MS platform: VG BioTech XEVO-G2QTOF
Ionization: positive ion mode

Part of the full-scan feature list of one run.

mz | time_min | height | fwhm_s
383.074 | 0.95 | 1.6e2 | 4
382.078 | 0.99 | 1.8e2 | 5
382.085 | 1.02 | 1.3e2 | 5
114.057 | 1.09 | 9.3e1 | 2
130.120 | 1.24 | 1.8e2 | 2
84.045 | 1.24 | 2.4e1 | 2
130.124 | 1.25 | 1.4e2 | 1
132.137 | 1.27 | 3.5e2 | 4
198.156 | 1.62 | 9.6e1 | 1
199.151 | 1.66 | 5.6e1 | 2
198.152 | 1.70 | 1.9e2 | 2
140.111 | 1.71 | 6.8e1 | 2
111.078 | 1.73 | 7.1e1 | 3
198.147 | 1.76 | 7.1e2 | 3
140.106 | 1.76 | 1.6e2 | 4
91.055 | 1.83 | 1.4e2 | 1
77.036 | 1.83 | 6.7e1 | 2
143.125 | 1.90 | 9.4e1 | 3
202.179 | 1.93 | 4.0e3 | 4
142.123 | 1.93 | 4.3e2 | 4
84.082 | 1.93 | 1.5e2 | 4
84.079 | 1.94 | 1.1e2 | 4
184.169 | 1.94 | 1.1e2 | 2
126.127 | 1.94 | 1.0e2 | 2
151.075 | 2.06 | 1.0e3 | 4
119.050 | 2.07 | 2.8e2 | 4
107.048 | 2.20 | 1.8e2 | 7
136.052 | 2.20 | 4.2e1 | 3
145.028 | 2.21 | 1.7e3 | 4
114.092 | 2.21 | 9.8e1 | 3
251.139 | 2.21 | 8.2e3 | 3
163.038 | 2.21 | 7.4e3 | 3
89.107 | 2.21 | 1.6e3 | 3
117.033 | 2.21 | 1.2e3 | 3
72.080 | 2.21 | 8.7e2 | 2
89.037 | 2.21 | 5.1e2 | 3
235.115 | 2.21 | 1.9e2 | 4
107.053 | 2.21 | 1.2e2 | 2
79.054 | 2.21 | 5.8e1 | 3
135.043 | 2.22 | 1.2e3 | 3
164.040 | 2.23 | 7.6e2 | 3
146.032 | 2.23 | 2.5e2 | 3
253.150 | 2.26 | 1.3e2 | 2
278.609 | 2.34 | 2.1e2 | 3
130.047 | 2.36 | 1.7e2 | 4
130.053 | 2.36 | 6.1e1 | 4
163.038 | 2.41 | 1.5e4 | 4
251.139 | 2.41 | 1.4e4 | 4
145.028 | 2.41 | 3.8e3 | 4
234.113 | 2.41 | 3.7e3 | 4
135.043 | 2.41 | 2.7e3 | 4
89.107 | 2.41 | 2.4e3 | 4
117.033 | 2.41 | 2.3e3 | 4
89.038 | 2.41 | 1.1e3 | 4
72.080 | 2.41 | 9.4e2 | 4
115.086 | 2.41 | 2.5e2 | 4
107.047 | 2.41 | 2.3e2 | 4
136.044 | 2.41 | 1.8e2 | 5
107.052 | 2.42 | 2.5e2 | 5
79.054 | 2.42 | 1.3e2 | 5
117.029 | 2.50 | 1.4e2 | 2
145.026 | 2.51 | 3.0e2 | 1
117.033 | 2.67 | 7.3e2 | 5
72.080 | 2.67 | 6.1e1 | 4
177.054 | 2.68 | 3.9e3 | 4
265.156 | 2.68 | 3.2e3 | 4
145.028 | 2.68 | 2.2e3 | 4
89.108 | 2.68 | 3.5e2 | 4
279.062 | 2.77 | 2.0e2 | 5
177.054 | 2.89 | 4.2e3 | 3
265.155 | 2.89 | 3.1e3 | 3
145.028 | 2.89 | 2.0e3 | 4
117.033 | 2.89 | 6.9e2 | 3
248.128 | 2.89 | 5.4e2 | 4
89.107 | 2.89 | 1.3e2 | 3
134.036 | 2.89 | 1.2e2 | 4
118.036 | 2.89 | 1.2e2 | 3
594.257 | 3.01 | 1.3e3 | 3
79.055 | 3.06 | 7.7e1 | 4
145.028 | 3.06 | 2.4e3 | 5
135.043 | 3.06 | 1.9e3 | 6
117.033 | 3.06 | 1.7e3 | 6
89.038 | 3.06 | 1.3e3 | 5
163.038 | 3.10 | 5.9e3 | 6
107.051 | 3.14 | 1.4e2 | 4
470.229 | 3.32 | 1.1e3 | 4
163.039 | 3.39 | 2.7e3 | 4
145.027 | 3.39 | 8.7e2 | 5
135.043 | 3.39 | 6.7e2 | 2
89.038 | 3.39 | 3.6e2 | 3
240.160 | 3.45 | 6.5e3 | 4
140.107 | 3.45 | 2.6e3 | 4
112.075 | 3.45 | 9.9e2 | 4
96.080 | 3.48 | 6.6e2 | 4
94.064 | 3.48 | 1.1e2 | 4
235.180 | 3.55 | 1.5e3 | 3
236.177 | 3.55 | 1.9e2 | 5
86.096 | 3.56 | 1.2e3 | 3
509.187 | 3.66 | 1.1e2 | 1
665.214 | 3.68 | 1.8e2 | 1
668.234 | 3.68 | 1.1e2 | 2
560.168 | 3.69 | 6.7e1 | 4
577.173 | 3.69 | 6.0e1 | 4
93.069 | 3.79 | 4.0e2 | 5
224.165 | 3.81 | 4.9e3 | 5
124.111 | 3.81 | 1.7e3 | 5
91.053 | 3.81 | 1.9e2 | 2
648.211 | 3.89 | 1.6e4 | 3
509.181 | 3.89 | 3.6e3 | 3
631.203 | 3.89 | 3.1e3 | 3
132.010 | 3.89 | 3.8e1 | 3
122.027 | 3.90 | 4.3e2 | 3
153.019 | 4.10 | 3.5e2 | 4
289.060 | 4.13 | 5.3e2 | 4
289.070 | 4.18 | 6.3e1 | 6
153.019 | 4.21 | 1.4e2 | 2
288.055 | 4.22 | 2.1e2 | 4
491.167 | 4.43 | 1.8e2 | 3
648.212 | 4.44 | 3.7e3 | 3
122.027 | 4.44 | 2.7e2 | 4
630.195 | 4.44 | 2.6e2 | 4
510.183 | 4.44 | 2.3e2 | 4
527.189 | 4.44 | 8.9e1 | 3
631.226 | 4.64 | 2.7e1 | 4
465.196 | 4.65 | 2.0e2 | 5
632.217 | 4.66 | 5.3e3 | 3
475.175 | 4.66 | 1.9e2 | 3
631.214 | 4.66 | 1.1e2 | 3
493.188 | 4.67 | 6.2e2 | 4
122.027 | 4.67 | 5.6e2 | 3
614.213 | 4.67 | 3.3e2 | 4
199.074 | 4.67 | 4.6e1 | 4
183.079 | 4.67 | 4.2e1 | 3
157.099 | 4.68 | 4.3e1 | 3
630.195 | 4.78 | 3.2e2 | 5
373.182 | 4.78 | 2.1e1 | 7
648.213 | 4.79 | 1.1e4 | 3
509.181 | 4.79 | 2.0e3 | 3
527.192 | 4.79 | 1.4e3 | 3
491.171 | 4.79 | 2.5e2 | 6
122.026 | 4.80 | 1.4e3 | 3
602.205 | 4.80 | 9.0e1 | 5
446.167 | 4.80 | 8.3e1 | 3
451.138 | 4.80 | 8.0e1 | 3
485.186 | 4.80 | 7.3e1 | 4
510.209 | 4.81 | 9.4e1 | 7
429.173 | 4.81 | 6.3e1 | 5
464.171 | 4.81 | 4.1e1 | 5
481.175 | 4.82 | 1.6e2 | 7
445.154 | 4.82 | 8.3e1 | 5
172.083 | 4.84 | 3.8e1 | 7
147.078 | 4.85 | 7.8e1 | 6
648.213 | 4.90 | 7.1e3 | 4
650.215 | 4.90 | 1.0e3 | 5
527.193 | 4.90 | 1.0e3 | 5
630.198 | 4.90 | 9.4e2 | 3
485.193 | 4.90 | 6.1e1 | 5
607.158 | 5.04 | 2.9e2 | 6
609.143 | 5.04 | 5.7e1 | 3
509.179 | 5.05 | 2.2e2 | 4
491.167 | 5.06 | 8.1e1 | 4
607.142 | 5.07 | 3.5e2 | 5
632.217 | 5.11 | 1.1e4 | 3
475.176 | 5.11 | 2.1e2 | 3
122.027 | 5.12 | 1.1e3 | 3
484.200 | 5.12 | 1.8e2 | 4
465.188 | 5.12 | 1.1e2 | 4
465.193 | 5.24 | 1.2e2 | 9
591.149 | 5.28 | 7.1e2 | 7
493.184 | 5.28 | 7.1e2 | 6
475.179 | 5.28 | 3.0e2 | 5
591.162 | 5.30 | 4.4e2 | 10
451.172 | 5.31 | 1.3e2 | 6
475.170 | 5.32 | 1.6e2 | 8
465.182 | 5.32 | 9.6e1 | 6
509.178 | 5.46 | 4.9e2 | 6
510.188 | 5.46 | 2.9e2 | 7
485.182 | 5.46 | 7.4e1 | 7
527.192 | 5.47 | 2.0e3 | 8
463.164 | 5.47 | 1.4e2 | 5
510.172 | 5.49 | 8.4e1 | 8
509.169 | 5.55 | 1.9e2 | 5
493.183 | 5.62 | 4.0e2 | 3
475.171 | 5.62 | 1.8e2 | 3
164.037 | 5.63 | 4.8e2 | 3
674.226 | 5.64 | 1.5e3 | 3
656.221 | 5.64 | 3.5e2 | 3
657.215 | 5.64 | 1.8e2 | 2
484.205 | 5.80 | 5.4e2 | 11
493.175 | 5.80 | 1.8e2 | 7
611.174 | 5.80 | 1.0e2 | 6
609.169 | 5.81 | 8.6e2 | 10
511.192 | 5.81 | 1.6e2 | 7
465.187 | 5.82 | 2.0e2 | 10
610.162 | 5.84 | 2.7e2 | 7
483.201 | 5.85 | 1.6e3 | 10
493.195 | 5.85 | 1.6e2 | 8
591.166 | 5.86 | 1.1e2 | 8
484.194 | 5.97 | 1.1e2 | 3
509.182 | 6.02 | 2.6e2 | 4
